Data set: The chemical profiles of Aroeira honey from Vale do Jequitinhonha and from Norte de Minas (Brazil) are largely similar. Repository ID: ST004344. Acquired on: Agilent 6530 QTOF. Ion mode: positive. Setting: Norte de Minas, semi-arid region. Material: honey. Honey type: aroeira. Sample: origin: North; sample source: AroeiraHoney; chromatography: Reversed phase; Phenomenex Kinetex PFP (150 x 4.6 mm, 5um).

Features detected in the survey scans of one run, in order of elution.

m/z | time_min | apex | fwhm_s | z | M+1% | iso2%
871.252 | 2.67 | 2.0e3 | 5 | - | - | -
511.126 | 2.67 | 1.8e3 | 9 | - | - | -
1271.896 | 2.67 | 1.6e3 | 8 | - | - | -
1083.267 | 2.67 | 1.5e3 | 6 | - | - | -
549.094 | 2.67 | 1.3e3 | 10 | - | - | -
469.114 | 2.67 | 1.2e3 | 5 | - | - | -
1524.474 | 2.67 | 9.7e2 | 3 | - | - | -
248.114 | 2.68 | 3.7e3 | 4 | - | - | -
613.163 | 2.68 | 3.3e3 | 5 | 2 | 66 | -
696.212 | 2.68 | 3.0e3 | 5 | - | - | -
262.128 | 2.68 | 2.8e3 | 2 | - | - | -
273.069 | 2.68 | 2.8e3 | 3 | - | - | -
416.164 | 2.68 | 2.7e3 | 4 | - | - | -
305.083 | 2.68 | 2.6e3 | 2 | - | - | -
439.053 | 2.68 | 2.5e3 | 9 | - | - | -
435.636 | 2.68 | 2.4e3 | 7 | - | - | -
946.273 | 2.68 | 2.4e3 | 9 | - | - | -
597.187 | 2.68 | 2.4e3 | 5 | 2 | 77 | -
282.109 | 2.68 | 2.3e3 | 4 | - | - | -
939.290 | 2.68 | 2.2e3 | 10 | - | - | -
901.213 | 2.68 | 2.1e3 | 7 | - | - | -
218.103 | 2.68 | 1.9e3 | 3 | - | - | -
172.096 | 2.68 | 1.5e3 | 3 | - | - | -
423.078 | 2.68 | 1.4e3 | 11 | - | - | -
407.108 | 2.68 | 1.3e3 | 5 | - | - | -
156.076 | 2.68 | 1.3e3 | 10 | - | - | -
316.113 | 2.68 | 4.0e3 | 3 | - | - | -
111.053 | 2.68 | 3.9e3 | 8 | - | - | -
288.110 | 2.68 | 3.1e3 | 3 | - | - | -
687.217 | 2.68 | 2.8e3 | 4 | 2 | 58 | -
298.102 | 2.68 | 2.5e3 | 5 | - | - | -
142.087 | 2.68 | 2.3e3 | 4 | - | - | -
346.108 | 2.68 | 2.3e3 | 4 | - | - | -
345.104 | 2.68 | 2.0e3 | 6 | - | - | -
409.133 | 2.68 | 2.0e3 | 3 | - | - | -
270.106 | 2.68 | 1.6e3 | 3 | - | - | -
305.134 | 2.68 | 1.5e3 | 6 | - | - | -
761.230 | 2.68 | 1.5e3 | 2 | - | - | -
558.089 | 2.68 | 1.2e3 | 4 | - | - | -
193.051 | 2.68 | 1.2e3 | 4 | - | - | -
